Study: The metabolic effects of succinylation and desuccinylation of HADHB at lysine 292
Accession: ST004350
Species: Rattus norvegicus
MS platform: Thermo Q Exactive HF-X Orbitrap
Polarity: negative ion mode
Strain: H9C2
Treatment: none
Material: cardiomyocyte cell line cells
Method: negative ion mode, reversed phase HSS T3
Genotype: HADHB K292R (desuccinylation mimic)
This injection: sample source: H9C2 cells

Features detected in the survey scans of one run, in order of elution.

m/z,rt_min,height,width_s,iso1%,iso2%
342.2658,7.17,8.3e5,3,-,-
77.7910,7.17,7.3e5,10,-,-
743.4844,7.17,6.9e5,5,-,-
154.9646,7.17,4.5e5,4,-,-
94.8279,7.17,4.4e5,4,-,-
79.9542,7.17,4.2e5,36,-,-
277.1469,7.17,4.2e5,17,-,-
319.1943,7.19,5.0e6,11,20,-
225.1848,7.19,2.8e6,7,21,-
425.3194,7.19,2.6e6,4,-,-
333.2204,7.19,1.9e6,7,-,-
774.5448,7.19,1.2e6,14,-,-
281.1220,7.19,1.0e6,3,-,-
771.5109,7.19,9.4e5,31,-,-
241.0379,7.19,7.3e5,8,-,-
77.7937,7.19,5.2e5,11,-,-
315.0569,7.19,4.3e5,5,-,-
418.8628,7.19,4.2e5,12,-,-
271.1921,7.19,4.2e5,4,-,-
377.0789,7.20,6.7e5,9,-,-
400.9134,7.20,5.9e5,11,-,-
421.3080,7.20,5.1e5,3,-,-
885.5498,7.20,4.6e5,6,-,-
257.2111,7.21,1.7e6,8,-,-
396.9198,7.21,9.7e5,11,-,-
413.1395,7.22,9.1e5,12,-,-
647.1246,7.22,4.9e5,5,-,-
821.5319,7.22,4.8e5,9,-,-
377.2364,7.22,4.8e5,8,-,-
305.1776,7.22,4.5e5,14,-,-
275.2186,7.23,8.3e5,4,-,-
84.0081,7.25,3.0e6,3,-,-
214.1904,7.25,1.9e6,5,-,-
78.9581,7.25,8.0e5,8,-,-
507.2729,7.25,7.2e5,17,-,-
297.2794,7.26,2.4e6,8,26,-
311.2587,7.26,2.1e6,10,27,-
321.1734,7.26,1.0e6,13,-,-
443.2942,7.26,9.6e5,23,-,-
450.0588,7.26,9.3e5,9,-,-
398.9175,7.26,8.9e5,14,-,-
381.1960,7.27,3.3e6,4,31,-
371.2820,7.27,2.8e6,27,-,-
417.1707,7.27,2.4e6,3,-,-
271.2090,7.27,2.1e6,10,18,-
483.0403,7.27,1.5e6,8,29,-
313.2750,7.27,1.2e6,7,-,-
420.9647,7.27,1.1e6,11,-,-
419.1691,7.27,1.1e6,3,-,-
267.1953,7.27,7.7e5,5,-,-
387.0028,7.27,7.5e5,5,-,-
369.3015,7.27,5.7e5,10,-,-
360.9433,7.27,5.6e5,11,-,-
389.0002,7.27,5.4e5,5,-,-
761.5776,7.27,4.9e5,8,-,-
411.1500,7.27,4.8e5,7,-,-
241.1804,7.27,4.3e5,10,-,-
287.2220,7.27,4.2e5,3,-,-
421.2249,7.29,3.3e6,7,25,15
599.4950,7.29,1.6e6,9,51,-
363.1849,7.29,1.3e6,3,-,-
356.2817,7.29,1.2e6,4,-,-
432.8769,7.29,7.6e5,10,-,-
418.9684,7.29,5.1e5,11,-,-
454.9258,7.29,4.1e5,8,-,-
345.2086,7.30,1.9e6,15,24,-
743.1909,7.30,8.6e5,7,50,-
422.9601,7.30,8.4e5,14,-,-
463.2832,7.30,8.3e5,31,-,-
430.8815,7.30,6.5e5,9,-,-
675.0630,7.30,5.8e5,5,60,-
510.0192,7.30,5.3e5,23,-,-
791.5511,7.30,4.5e5,14,-,-
596.5233,7.31,4.0e6,8,44,-
397.2250,7.31,3.9e6,8,25,-
313.2371,7.31,2.6e6,6,-,-
536.5050,7.31,2.6e6,8,34,-
277.1818,7.31,1.7e6,5,-,-
417.1436,7.31,1.3e6,5,30,-
764.5306,7.31,7.9e5,21,-,-
81.2950,7.31,6.4e5,14,-,-
372.2778,7.31,6.2e5,29,-,-
323.2955,7.31,6.0e5,5,-,-
762.5148,7.31,6.0e5,6,-,-
234.9756,7.31,5.1e5,9,-,-
456.9227,7.31,4.4e5,10,-,-
369.1416,7.32,4.9e6,4,36,19
147.0838,7.32,3.3e6,4,-,-
507.0822,7.32,1.3e6,5,41,33
862.6931,7.32,9.1e5,5,-,-
371.2382,7.32,8.4e5,5,-,-
227.0042,7.32,6.4e5,6,-,-
398.1995,7.32,6.3e5,6,-,-
434.9791,7.32,6.2e5,7,-,-
795.5107,7.32,5.6e5,14,-,-
315.1400,7.32,5.4e5,5,-,-
81.2977,7.32,4.9e5,14,-,-
255.1954,7.32,4.7e5,4,-,-
143.0703,7.32,4.3e5,7,-,-
480.3106,7.34,4.5e6,14,-,-
437.2899,7.34,4.2e6,4,32,-
413.2468,7.34,2.2e6,4,29,-
339.2887,7.34,2.0e6,5,18,-
615.0982,7.34,1.7e6,17,-,-
441.2516,7.34,1.5e6,8,-,-
313.1418,7.34,1.1e6,5,-,-
226.0068,7.34,1.1e6,9,-,-
485.0363,7.34,7.9e5,8,-,-
412.9322,7.34,6.9e5,11,-,-
376.0343,7.34,6.0e5,14,-,-
405.1169,7.34,4.9e5,3,-,-
282.9945,7.34,4.4e5,18,-,-
414.9293,7.34,4.4e5,8,-,-
432.9823,7.34,4.2e5,4,-,-
311.2938,7.35,4.5e6,6,25,-
277.2164,7.35,4.1e6,5,23,-
556.3771,7.35,1.4e6,3,38,-
312.2532,7.35,1.2e6,5,-,-
251.2006,7.35,8.8e5,10,-,-
297.2247,7.35,6.2e5,10,-,-
507.0338,7.35,5.8e5,7,-,-
249.1324,7.35,5.3e5,3,-,-
601.0528,7.35,5.2e5,14,-,-
387.2318,7.35,4.3e5,7,-,-
314.2152,7.36,5.6e6,11,21,-
465.3040,7.36,4.5e6,18,-,-
409.3111,7.36,1.7e6,4,-,-
443.2462,7.36,1.2e6,10,39,-
489.2769,7.36,1.0e6,20,-,-
507.0277,7.36,7.6e5,13,-,-
87.0027,7.36,5.1e5,16,-,-
383.1734,7.36,4.6e5,4,-,-
131.0351,7.37,4.8e6,5,-,-
130.0400,7.37,3.8e6,5,-,-
149.0089,7.37,2.7e6,5,-,-
157.0512,7.37,2.7e6,5,-,-
497.0896,7.37,2.3e6,3,-,-
325.2730,7.37,2.0e6,17,20,-
171.0666,7.37,1.9e6,5,-,-
499.0884,7.37,1.7e6,3,-,-
225.0614,7.37,1.6e6,4,-,-
669.1723,7.37,1.5e6,5,52,45
159.0664,7.37,1.3e6,5,-,-
166.0391,7.37,1.3e6,5,-,-
205.0725,7.37,1.2e6,5,-,-
134.0349,7.37,1.2e6,5,-,-
124.0505,7.37,1.2e6,3,-,-
358.2966,7.37,1.1e6,4,-,-
167.0367,7.37,9.5e5,4,-,-
173.0815,7.37,6.9e5,5,-,-
363.2404,7.37,5.7e5,8,-,-
675.0725,7.37,5.6e5,4,-,-
285.2428,7.39,3.4e6,5,19,-
133.0507,7.39,3.0e6,4,-,-
172.0619,7.39,2.1e6,5,-,-
120.0556,7.39,2.0e6,5,-,-
132.0555,7.39,1.8e6,4,-,-
147.0667,7.39,1.7e6,5,-,-
118.0399,7.39,1.6e6,5,-,-
109.0396,7.39,1.6e6,7,-,-
335.1903,7.40,2.8e6,9,-,-
526.0470,7.40,1.4e6,13,-,-
353.1734,7.40,1.3e6,5,-,-
527.0482,7.40,1.1e6,11,-,-
525.0517,7.41,3.4e6,14,-,-
362.2354,7.41,3.4e6,11,-,-
135.0299,7.41,2.2e6,3,-,-
92.0242,7.41,2.1e6,5,-,-
375.0333,7.41,2.1e6,23,-,-
90.0086,7.41,1.7e6,5,-,-
466.3079,7.41,1.5e6,16,-,-
481.3121,7.41,1.1e6,14,-,-
334.2504,7.41,1.1e6,4,-,-
467.2125,7.41,1.0e6,5,-,-
108.0193,7.41,9.8e5,3,-,-
390.9914,7.41,7.8e5,7,-,-
114.0551,7.41,7.0e5,8,-,-
617.0992,7.41,7.0e5,17,-,-
458.9159,7.41,5.3e5,11,-,-
388.2520,7.42,4.7e6,7,20,-
301.0160,7.42,3.4e6,17,24,-
459.4334,7.42,2.9e6,3,26,-
289.2354,7.42,2.7e6,4,-,-
335.1696,7.42,2.3e6,5,29,-
483.2738,7.42,2.0e6,10,21,-
329.1401,7.42,1.7e6,3,-,-
457.4223,7.42,1.3e6,4,-,-
275.2188,7.42,9.5e5,5,-,-
865.4997,7.42,8.0e5,5,-,-
426.9479,7.42,6.7e5,10,-,-
504.3727,7.42,6.4e5,20,-,-
410.9360,7.42,6.1e5,12,-,-
434.8744,7.42,6.1e5,18,-,-
392.9873,7.42,5.5e5,5,-,-
465.3406,7.42,5.3e5,16,-,-
479.2224,7.42,4.9e5,7,-,-
225.2212,7.42,4.7e5,5,-,-
462.9075,7.42,4.2e5,6,-,-
281.2111,7.44,1.5e6,4,-,-
372.3023,7.44,1.2e6,4,-,-
349.2056,7.44,1.0e6,8,-,-
361.2052,7.44,9.2e5,6,-,-
616.1014,7.44,9.2e5,14,-,-
460.9113,7.44,7.9e5,5,-,-
424.9535,7.44,7.1e5,10,-,-
95.0240,7.44,4.8e5,23,-,-
84.7991,7.44,4.4e5,14,-,-
447.0002,7.44,4.2e5,10,-,-
378.2134,7.45,1.1e6,8,31,-
487.1575,7.45,1.0e6,36,-,-
633.2064,7.45,8.4e5,7,-,-
333.2097,7.45,8.4e5,11,-,-
586.5000,7.45,6.4e5,6,-,-
374.2995,7.45,5.9e5,3,-,-
465.0826,7.45,5.4e5,15,-,-
794.5000,7.45,5.3e5,10,-,-
635.2039,7.45,4.8e5,8,-,-
631.2098,7.45,4.7e5,11,-,-
843.5132,7.45,4.7e5,5,-,-
470.9328,7.45,4.4e5,15,-,-
436.9716,7.46,1.7e6,15,-,-
448.9949,7.46,7.6e5,14,-,-
465.9838,7.46,7.0e5,12,-,-
444.9575,7.46,6.5e5,17,-,-
280.8138,7.46,5.9e5,6,-,-
675.0725,7.46,5.7e5,17,-,-
597.2506,7.46,5.2e5,11,-,-
327.2893,7.46,4.7e5,13,-,-
313.0791,7.47,3.6e6,8,-,-
351.1644,7.47,3.3e6,6,-,-
653.3009,7.47,2.3e6,18,42,-
647.1070,7.47,2.2e6,5,50,82
585.0158,7.47,1.6e6,14,43,-
409.1708,7.47,1.6e6,4,-,-
309.2433,7.47,1.4e6,7,-,-
427.1804,7.47,1.3e6,3,-,-
463.1604,7.47,1.1e6,3,-,-
467.9808,7.47,7.2e5,11,-,-
360.2676,7.47,6.9e5,3,-,-
84.9896,7.47,4.3e5,11,-,-
463.0114,7.49,3.5e6,11,19,80
461.0124,7.49,1.8e6,11,-,-
91.0207,7.49,1.3e6,5,-,-
774.5341,7.49,1.1e6,14,-,-
314.0781,7.49,9.9e5,6,-,-
385.2527,7.49,9.2e5,9,-,-
764.5192,7.49,6.8e5,9,-,-
255.1970,7.49,6.3e5,10,-,-
341.3063,7.49,5.9e5,8,-,-
450.9939,7.49,5.6e5,11,-,-
381.2321,7.50,3.1e6,8,19,-
381.1969,7.50,1.7e6,4,31,-
467.0057,7.50,1.3e6,11,-,-
415.0337,7.50,5.6e5,12,-,-
432.0508,7.50,5.4e5,8,-,-
496.9705,7.50,4.8e5,11,-,-
188.9508,7.50,4.4e5,29,-,-
762.5035,7.50,4.3e5,5,-,-
147.0839,7.50,4.1e5,5,-,-
358.2426,7.51,4.7e6,5,23,-
297.0470,7.51,3.7e6,10,22,-
271.2090,7.51,1.0e6,9,-,-
377.1812,7.51,9.7e5,6,-,-
201.9562,7.51,8.0e5,10,-,-
93.0001,7.51,7.5e5,8,-,-
296.2052,7.51,5.8e5,4,-,-
166.0391,7.51,5.0e5,6,-,-
377.2364,7.51,4.8e5,9,-,-
355.2840,7.54,1.3e6,4,-,-
560.4940,7.54,7.8e5,3,-,-
405.0083,7.55,5.7e6,10,16,77
329.2506,7.55,4.3e6,3,27,-
409.0007,7.55,2.1e6,13,19,24
474.9265,7.55,9.7e5,15,-,-
472.9276,7.55,8.6e5,14,-,-
432.0245,7.55,7.9e5,12,-,-
601.0449,7.55,6.8e5,10,-,-
409.2025,7.55,5.7e5,5,-,-
369.0274,7.55,5.2e5,8,-,-
348.2283,7.55,4.9e5,14,-,-
374.2345,7.55,4.7e5,5,-,-
400.9930,7.55,4.6e5,8,-,-
602.0507,7.55,4.4e5,8,-,-
438.9685,7.56,4.0e6,14,21,98
427.0524,7.56,3.7e6,9,19,-
321.2080,7.56,3.2e6,8,19,-
403.0102,7.56,2.8e6,10,15,-
442.9594,7.56,1.9e6,14,14,-
425.2583,7.56,1.5e6,6,-,-
393.2139,7.56,1.3e6,5,-,-
363.1844,7.56,8.7e5,10,-,-
311.2946,7.56,8.7e5,7,-,-
599.2466,7.56,8.1e5,12,46,-
558.4683,7.56,7.6e5,11,-,-
476.9212,7.56,7.1e5,14,-,-
431.0975,7.56,7.0e5,18,-,-
446.3761,7.56,6.5e5,5,-,-
434.0206,7.56,5.4e5,11,-,-
420.2430,7.56,5.0e5,5,-,-
372.0661,7.56,4.8e5,17,-,-
452.9839,7.56,4.3e5,23,-,-
291.2326,7.57,1.9e6,5,-,-
433.0465,7.57,1.4e6,8,-,-
384.2576,7.57,1.3e6,6,-,-
443.2236,7.57,1.2e6,5,-,-
505.1701,7.57,1.0e6,20,47,-
250.1440,7.57,9.0e5,5,-,-
445.2194,7.57,5.3e5,3,-,-
498.9687,7.57,4.6e5,10,-,-
673.0905,7.57,4.6e5,25,-,-
353.1991,7.59,3.1e6,7,-,-
365.1806,7.59,5.9e5,6,-,-
357.0771,7.59,5.7e5,17,-,-
367.3582,7.59,5.5e5,14,-,-
450.9886,7.59,4.6e5,5,-,-
325.2385,7.59,4.4e5,5,-,-
157.0512,7.60,5.7e6,3,-,-
118.0397,7.60,5.4e6,3,-,-
120.0555,7.60,4.5e6,6,-,-
132.0555,7.60,3.9e6,3,-,-
171.0667,7.60,3.8e6,3,8,-
90.0086,7.60,3.5e6,6,-,-
121.0506,7.60,3.0e6,6,-,-
213.0889,7.60,2.9e6,6,-,-
109.0395,7.60,2.9e6,6,-,-
147.0667,7.60,2.8e6,7,-,-
116.0241,7.60,2.8e6,6,-,-
134.0348,7.60,2.7e6,3,-,-
91.0292,7.60,2.3e6,6,-,-
124.0505,7.60,2.2e6,3,-,-
198.0782,7.60,2.1e6,9,-,-
107.0242,7.60,2.0e6,6,-,-
105.0445,7.60,1.3e6,14,-,-
211.0727,7.60,1.3e6,8,-,-
144.0558,7.60,1.3e6,5,-,-
237.0895,7.60,1.2e6,8,-,-
169.0512,7.60,1.1e6,10,-,-
210.0775,7.60,1.0e6,8,-,-
173.0817,7.60,9.7e5,8,-,-
196.0618,7.60,9.2e5,14,-,-
155.0351,7.60,8.6e5,8,-,-
212.0937,7.60,8.0e5,12,-,-
159.0298,7.60,6.5e5,13,-,-
469.2836,7.60,4.5e5,7,-,-
143.0703,7.60,4.1e5,26,-,-
406.2757,7.61,1.3e6,4,-,-
229.2029,7.61,9.0e5,8,-,-
609.5089,7.61,7.8e5,7,-,-
521.1345,7.61,6.2e5,5,-,-
361.2420,7.63,4.5e6,11,-,-
363.2216,7.63,2.9e6,8,23,-
285.2427,7.63,2.7e6,7,19,-
347.2245,7.63,2.2e6,14,-,-
112.0505,7.63,8.9e5,6,-,-
376.2514,7.63,7.6e5,14,-,-
303.2003,7.63,6.4e5,20,-,-
775.5411,7.63,5.9e5,7,-,-
118.0499,7.63,4.3e5,8,-,-
295.2279,7.64,4.6e6,5,20,-
559.4906,7.64,4.2e6,5,31,-
571.4929,7.64,4.0e6,4,-,-
720.4954,7.64,2.4e6,5,-,-
397.2244,7.64,1.6e6,5,-,-
750.5321,7.64,1.3e6,9,-,-
764.5201,7.64,1.2e6,5,49,-
817.5027,7.64,1.0e6,5,50,-
96.9589,7.64,9.7e5,4,-,-
509.2856,7.64,9.2e5,6,-,-
762.5037,7.64,8.9e5,5,56,-
392.1929,7.64,8.5e5,8,-,-
738.5050,7.64,8.3e5,6,-,-
429.1945,7.64,7.8e5,4,-,-
734.5130,7.64,5.8e5,4,-,-
788.5236,7.64,5.4e5,8,-,-
736.5259,7.64,5.3e5,4,62,-
740.5226,7.64,4.9e5,6,-,-
583.4924,7.64,4.7e5,5,-,-
80.2792,7.64,4.2e5,4,-,-
130.0400,7.65,5.4e6,3,-,-
172.0618,7.65,5.2e6,3,-,-
186.0772,7.65,3.7e6,6,-,-
92.0242,7.65,3.6e6,3,-,-
120.0559,7.65,3.3e6,3,-,-
121.0506,7.65,2.9e6,3,-,-
171.0666,7.65,2.8e6,3,-,-
147.0666,7.65,2.7e6,3,-,-
163.0615,7.65,2.5e6,3,-,-
159.0668,7.65,2.5e6,6,-,-
122.0351,7.65,2.3e6,4,-,-
225.0886,7.65,2.1e6,6,-,-
184.0621,7.65,1.7e6,6,-,-
158.0462,7.65,1.6e6,7,-,-
148.0509,7.65,1.4e6,4,-,-
252.0997,7.65,1.1e6,9,-,-
108.0193,7.65,1.1e6,6,-,-
175.0612,7.65,1.0e6,7,-,-
173.0460,7.65,9.8e5,11,-,-
160.0619,7.65,9.3e5,8,-,-
149.0460,7.65,9.3e5,7,-,-
161.0824,7.65,9.0e5,9,-,-
